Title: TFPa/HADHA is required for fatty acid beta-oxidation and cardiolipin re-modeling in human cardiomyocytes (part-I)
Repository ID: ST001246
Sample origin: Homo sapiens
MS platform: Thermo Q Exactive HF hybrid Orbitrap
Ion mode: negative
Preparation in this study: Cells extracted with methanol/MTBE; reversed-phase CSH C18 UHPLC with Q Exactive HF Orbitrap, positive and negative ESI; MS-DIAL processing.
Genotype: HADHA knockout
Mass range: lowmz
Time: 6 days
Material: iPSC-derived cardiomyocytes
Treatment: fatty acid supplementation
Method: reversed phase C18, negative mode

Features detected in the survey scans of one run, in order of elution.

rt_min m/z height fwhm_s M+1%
9.08 208.353 1.5e5 7 -
9.09 116.927 8.6e5 2 -
9.09 134.035 2.4e5 115 -
9.09 115.075 1.5e5 5 -
9.10 700.488 1.8e5 3 66
9.10 282.252 1.5e5 8 -
9.10 795.596 1.2e5 7 -
9.11 493.359 1.6e5 4 -
9.12 212.015 6.4e5 8 -
9.12 345.138 1.4e5 6 -
9.12 116.933 1.3e5 8 -
9.12 329.191 1.4e5 11 -
9.13 713.495 2.4e5 6 86
9.14 116.927 1.0e6 3 -
9.14 134.893 2.5e5 3 -
9.14 211.227 1.9e5 8 -
9.15 473.282 1.3e5 9 25
9.16 212.131 8.0e5 10 -
9.16 726.504 3.7e5 7 107
9.17 139.006 6.0e5 12 -
9.19 159.975 1.0e6 7 -
9.20 116.927 8.9e5 4 -
9.20 212.055 2.2e5 16 -
9.20 239.095 1.8e5 2 -
9.20 215.899 1.4e5 6 -
9.20 403.307 1.3e5 3 -
9.21 739.511 1.4e5 6 87
9.21 171.066 1.3e5 9 -
9.22 212.093 2.7e5 6 -
9.23 369.241 7.8e5 83 -
9.23 113.060 1.4e5 3 -
9.23 605.447 1.4e5 5 -
9.23 465.325 1.2e5 6 -
9.23 363.258 1.2e5 3 -
9.23 359.154 1.8e5 7 -
9.23 619.462 1.6e5 7 -
9.23 577.415 1.3e5 4 37
9.24 111.019 1.3e5 5 -
9.25 212.132 8.2e5 6 -
9.25 862.684 1.3e5 3 -
9.25 212.101 1.2e5 4 -
9.26 212.097 1.6e5 15 -
9.26 212.927 2.5e5 3 -
9.26 211.227 2.4e5 3 -
9.27 493.359 1.7e5 4 -
9.27 806.627 1.4e5 5 -
9.27 239.059 1.4e5 2 -
9.27 358.995 1.3e5 7 -
9.27 739.511 1.3e5 2 -
9.27 151.039 1.2e5 3 -
9.28 339.233 1.9e5 2 -
9.28 150.001 1.5e5 7 -
9.28 877.664 1.3e5 3 -
9.29 208.353 1.3e5 7 -
9.30 212.015 6.7e5 6 -
9.30 212.128 6.4e5 3 -
9.35 116.927 9.4e5 9 -
9.35 120.055 3.9e5 125 -
9.35 157.122 3.5e5 26 -
9.35 508.350 1.7e5 4 -
9.35 795.596 1.3e5 3 65
9.36 117.927 1.3e5 8 -
9.36 822.615 1.2e5 3 36
9.38 220.020 2.5e5 59 -
9.39 212.131 7.7e5 7 -
9.39 212.021 5.5e5 3 -
9.39 208.350 1.5e5 7 -
9.39 212.100 1.3e5 5 -
9.40 139.006 5.0e5 7 -
9.41 395.266 1.5e5 13 -
9.41 128.034 1.2e5 9 -
9.42 212.128 6.3e5 9 -
9.43 701.496 1.8e5 3 88
9.43 469.266 1.5e5 4 -
9.44 139.006 6.4e5 21 -
9.44 141.052 2.3e5 45 -
9.44 619.462 1.7e5 7 -
9.45 105.045 1.3e5 4 -
9.46 208.353 1.5e5 10 -
9.47 102.931 2.3e5 27 -
9.47 158.938 1.8e5 5 -
9.47 465.326 1.4e5 6 -
9.48 146.024 1.3e5 8 -
9.52 140.985 1.4e5 3 -
9.53 212.056 2.3e5 10 -
9.54 112.984 1.0e6 5 -
9.55 135.035 1.7e5 73 -
9.57 156.980 4.9e5 80 -
9.57 819.641 4.1e5 12 64
9.57 705.554 1.5e5 4 -
9.57 933.728 1.4e5 6 -
9.57 305.023 1.2e5 2 -
9.57 795.596 1.3e5 4 -
9.57 369.159 1.2e5 7 -
9.58 212.016 6.8e5 5 -
9.58 136.050 1.3e5 3 -
9.60 805.625 2.4e5 11 58
9.61 215.897 1.6e5 28 -
9.63 368.247 4.5e5 62 9
9.63 102.931 2.5e5 44 -
9.64 160.973 3.6e5 59 -
9.64 116.933 1.3e5 5 -
9.64 211.230 1.8e5 2 -
9.65 212.022 4.0e5 4 -
9.65 212.056 2.2e5 7 -
9.66 212.133 6.7e5 5 -
9.66 115.075 1.4e5 16 -
9.66 212.100 1.4e5 3 -
9.67 481.331 2.4e5 32 -
9.67 269.212 1.3e5 3 -
9.68 118.040 4.2e5 112 -
9.68 187.009 3.3e5 176 -
9.68 316.984 1.3e5 3 -
9.68 166.993 1.3e5 2 -
9.68 403.307 1.2e5 8 -
9.70 345.137 1.3e5 8 -
9.72 116.927 9.0e5 2 -
9.72 101.932 8.3e5 54 5
9.72 239.095 1.2e5 9 -
9.75 116.927 8.8e5 22 -
9.75 212.021 4.8e5 3 -
9.75 212.059 4.1e5 59 -
9.76 159.978 3.1e5 65 -
9.76 116.920 2.4e5 64 -
9.76 212.926 2.1e5 10 -
9.76 117.927 1.3e5 9 -
9.76 473.282 1.3e5 4 -
9.77 508.350 1.3e5 3 -
9.78 144.056 2.8e5 101 -
9.79 212.086 8.3e5 33 -
9.80 192.958 1.3e5 10 -
9.81 212.052 1.4e5 3 -
9.83 493.360 2.1e5 4 -
9.83 365.267 1.6e5 3 -
9.83 778.595 1.2e5 3 -
9.83 172.957 1.2e5 9 -
9.83 141.052 3.1e5 15 -
9.83 892.683 1.9e5 12 -
9.83 358.995 1.8e5 19 -
9.83 110.035 1.4e5 2 -
9.84 139.006 4.9e5 8 -
9.85 212.926 2.3e5 4 -
9.85 820.643 2.2e5 16 61
9.85 394.289 1.7e5 11 -
9.85 939.724 1.5e5 3 -
9.85 391.259 1.4e5 3 -
9.85 759.620 1.2e5 3 -
9.86 211.229 2.0e5 5 -
9.86 140.985 1.4e5 12 -
9.88 212.133 7.3e5 5 -
9.88 129.055 1.2e5 4 -
9.89 705.554 1.6e5 4 -
9.89 215.900 1.4e5 5 -
9.89 208.350 1.3e5 4 -
9.91 143.990 2.8e5 39 -
9.91 345.137 1.3e5 6 -
9.91 114.935 2.4e5 7 -
9.91 299.006 1.7e5 31 -
9.92 185.911 1.3e5 2 -
9.93 620.465 1.6e5 7 -
9.94 212.093 2.7e5 10 -
9.94 311.296 1.5e5 5 -
9.94 508.377 1.3e5 7 -
9.95 141.052 3.2e5 10 -
9.96 934.730 1.7e5 3 -
9.96 134.046 1.5e5 11 -
9.97 391.318 1.5e5 5 -
9.97 619.462 2.9e5 19 -
9.97 577.415 2.7e5 13 49
9.97 212.926 1.8e5 6 -
9.97 211.228 1.8e5 11 -
9.98 777.594 2.1e5 16 60
9.98 465.326 1.9e5 12 -
9.98 915.723 1.7e5 3 64
9.98 117.045 1.4e5 6 -
9.98 199.170 1.2e5 8 -
9.99 282.252 1.4e5 14 -
10.00 171.066 1.5e5 2 -
10.02 212.086 8.7e5 19 -
10.02 172.993 1.5e5 7 -
10.03 212.020 7.8e5 8 7
10.03 114.935 2.8e5 5 -
10.04 212.049 1.7e5 4 -
10.05 305.023 1.3e5 5 -
10.05 145.051 1.2e5 3 -
10.06 391.259 1.4e5 3 -
10.06 369.159 1.3e5 3 -
10.07 139.006 5.4e5 12 -
10.07 114.935 2.3e5 5 -
10.08 243.953 5.9e5 22 -
10.08 113.060 1.6e5 13 -
10.09 212.090 4.3e5 150 -
10.09 212.056 2.7e5 6 -
10.09 156.056 1.5e5 7 -
10.11 215.899 1.6e5 11 -
10.13 178.942 1.5e5 17 -
10.14 203.023 1.5e5 9 -
10.16 212.928 2.0e5 3 -
10.16 208.350 1.5e5 11 -
10.16 158.938 1.5e5 6 -
10.17 114.935 2.4e5 5 -
10.17 220.960 2.4e5 146 -
10.17 212.100 1.5e5 4 -
10.17 877.664 1.2e5 3 -
10.19 136.051 1.2e5 6 -
10.20 212.065 8.3e5 23 -
10.20 212.130 7.9e5 7 12
10.20 331.267 5.5e5 102 -
10.20 619.462 3.6e5 5 61
10.20 329.191 1.7e5 3 -
10.20 391.431 1.3e5 5 -
10.21 492.362 9.5e5 55 -
10.21 212.085 9.3e5 81 -
10.21 507.375 5.2e5 33 -
10.21 201.025 5.1e5 254 -
10.21 141.052 5.0e5 7 -
10.21 298.130 4.1e5 62 -
10.21 394.288 2.8e5 3 -
10.21 258.252 2.3e5 4 -
10.21 934.731 2.2e5 2 27
10.21 122.035 2.1e5 14 -
10.21 915.723 2.1e5 3 65
10.21 578.418 1.9e5 2 -
10.21 391.259 1.8e5 2 -
10.21 942.742 1.7e5 3 -
10.21 285.271 1.5e5 3 -
10.21 403.307 1.5e5 4 -
10.21 221.154 1.4e5 2 -
10.21 347.171 1.2e5 4 -
10.21 267.233 1.2e5 2 -
10.22 212.048 1.5e5 2 -
10.23 941.738 2.4e5 7 -
10.24 943.739 1.2e5 5 -
10.24 212.019 8.2e5 24 -
10.24 140.985 1.6e5 4 -
10.27 116.927 8.1e5 13 -
10.27 239.059 1.5e5 4 -
10.27 967.755 1.3e5 3 -
10.27 139.006 6.4e5 17 -
10.27 508.376 1.7e5 2 -
10.27 849.633 1.4e5 3 -
10.28 115.920 9.0e5 3 -
10.29 208.353 1.4e5 6 -
10.29 211.227 2.4e5 3 -
10.29 199.170 1.4e5 5 -
10.29 171.066 1.4e5 3 -
10.29 215.897 1.4e5 5 -
10.30 212.093 2.6e5 16 -
10.30 212.926 2.5e5 4 -
10.31 865.707 1.2e5 2 -
10.32 119.946 9.4e5 5 -
10.32 141.052 5.0e5 6 -
10.32 121.943 3.2e5 14 -
10.32 144.027 2.4e5 13 -
10.32 253.217 1.7e5 10 -
10.32 252.947 1.4e5 4 -
10.32 857.741 1.3e5 3 43
10.32 159.985 1.3e5 9 -
10.33 133.040 1.3e5 6 -
10.34 188.971 6.8e5 129 -
10.34 820.643 2.4e5 29 -
10.34 273.135 1.7e5 4 -
10.34 246.061 1.4e5 3 -
10.34 901.752 1.4e5 3 -
10.34 233.155 1.2e5 2 -
10.34 276.992 8.5e5 6 -
10.34 116.927 7.4e5 4 -
10.34 291.007 4.6e5 6 -
10.34 891.723 3.8e5 4 66
10.34 358.995 3.7e5 6 -
10.34 284.991 3.1e5 9 -
10.34 164.046 2.8e5 187 -
10.34 279.233 2.5e5 8 -
10.34 323.221 2.5e5 4 -
10.34 245.068 2.4e5 15 -
10.34 379.197 2.4e5 6 -
10.34 337.236 2.3e5 6 -
10.34 407.283 2.3e5 3 -
10.34 159.066 2.2e5 24 -
10.34 351.252 2.2e5 5 -
10.34 277.028 2.1e5 12 -
10.34 333.156 1.9e5 4 -
10.34 294.179 1.9e5 6 -
10.34 437.239 1.9e5 5 -
10.34 373.011 1.8e5 3 -
10.34 259.119 1.6e5 4 -
10.34 282.252 1.6e5 10 -
10.34 407.192 1.5e5 2 -
10.34 215.092 1.5e5 4 -
10.34 469.266 1.5e5 4 -
10.34 313.191 1.3e5 5 -
10.34 416.284 1.3e5 5 -
10.35 116.971 5.2e5 7 -
10.35 143.990 3.9e5 33 -
10.35 129.975 3.8e5 35 -
10.35 270.975 3.7e5 27 -
10.35 917.738 3.6e5 5 80
10.35 465.325 3.4e5 11 -
10.35 383.175 2.6e5 20 -
10.35 927.767 2.1e5 2 46
10.35 255.073 2.0e5 11 -
10.35 453.234 1.9e5 4 -
10.35 118.968 1.9e5 2 -
10.35 172.957 1.9e5 3 -
10.35 391.198 1.8e5 7 -
10.35 157.011 1.5e5 2 -
10.35 186.039 1.4e5 3 -
10.35 340.211 1.3e5 3 -
10.35 128.034 1.3e5 3 -
10.35 300.127 1.3e5 2 -
10.35 185.081 1.3e5 4 -
10.36 114.935 2.4e5 10 -
10.36 128.003 2.3e5 31 -
10.36 248.960 1.7e5 6 -
10.36 129.055 1.7e5 3 -
10.36 321.155 1.4e5 3 -
10.36 117.008 1.3e5 3 -
10.36 231.053 1.2e5 6 -
10.37 256.959 2.1e5 7 -
10.37 137.034 1.3e5 9 -
10.37 107.024 2.0e5 3 -
10.37 208.350 1.4e5 4 -
10.37 331.176 1.3e5 4 -
10.38 330.964 2.1e5 10 -
10.38 341.128 1.6e5 13 -
10.38 317.161 1.6e5 7 -
10.38 395.193 1.4e5 3 -
10.38 111.019 1.3e5 3 -
10.40 139.006 5.3e5 2 -
10.40 777.593 1.8e5 15 -
10.40 211.230 1.4e5 4 -
10.40 211.227 1.4e5 2 -
10.40 391.149 1.3e5 7 -
10.42 116.927 7.2e5 5 -
10.42 101.932 6.5e5 5 -
10.42 142.040 1.8e5 11 -
10.43 116.933 1.5e5 4 -
10.43 223.984 1.2e5 4 -
10.43 212.132 7.8e5 14 -
10.43 104.953 1.4e5 4 -
10.45 212.015 6.3e5 17 -
10.46 178.942 1.2e5 4 -
10.47 473.282 1.3e5 4 -
10.47 391.430 1.2e5 16 -
10.48 620.465 1.6e5 3 -
10.48 805.625 1.2e5 6 36
10.49 892.682 2.5e5 21 55
10.49 305.023 1.4e5 6 -
10.49 166.993 1.3e5 9 -
10.49 831.659 1.3e5 6 -
10.50 243.953 6.3e5 15 -
10.50 215.897 1.5e5 25 -
10.50 185.911 1.4e5 2 -
10.50 220.020 1.4e5 4 -
10.50 192.958 1.3e5 7 -
10.50 211.229 1.6e5 4 -
10.50 943.753 1.5e5 5 -
10.51 208.353 1.5e5 8 -
10.52 266.963 1.4e5 2 -
10.52 215.900 1.2e5 7 -
10.53 141.052 4.0e5 8 -
10.53 969.769 1.4e5 4 -
10.53 352.978 1.3e5 10 -
10.53 101.980 1.3e5 3 -
10.53 403.307 1.4e5 11 -
10.53 391.145 1.2e5 6 -
10.55 212.130 8.2e5 4 -
10.55 212.059 3.8e5 19 -
10.55 212.093 2.8e5 5 -
10.57 197.048 1.3e5 3 -
10.58 212.133 6.9e5 4 -
10.58 116.927 7.1e5 9 -
10.58 493.360 2.0e5 12 -
10.58 220.020 1.8e5 5 -
10.58 705.554 1.6e5 16 63
10.59 212.018 7.9e5 3 -
10.59 159.978 2.6e5 17 -
10.59 212.052 1.4e5 3 -
10.59 370.244 1.4e5 4 -
10.59 140.986 1.3e5 4 -
10.60 211.229 1.9e5 4 -
10.61 212.925 2.3e5 4 -
10.61 877.664 1.8e5 2 -
10.61 116.971 5.0e5 15 -
10.61 933.728 3.4e5 3 -
10.61 339.200 2.1e5 10 -
10.61 116.920 1.9e5 6 -
10.61 445.354 1.4e5 3 -
10.61 805.625 1.3e5 5 -
10.62 212.015 5.0e5 4 -
10.62 212.101 1.3e5 4 -
10.63 212.065 9.0e5 26 -
10.63 212.047 1.3e5 7 -
10.66 121.943 2.8e5 5 -
10.66 943.754 2.7e5 3 64
10.66 212.056 2.6e5 7 -
10.66 157.970 2.5e5 2 -
10.66 185.081 1.6e5 11 -
10.66 117.008 1.4e5 5 -
10.66 239.059 1.3e5 3 -
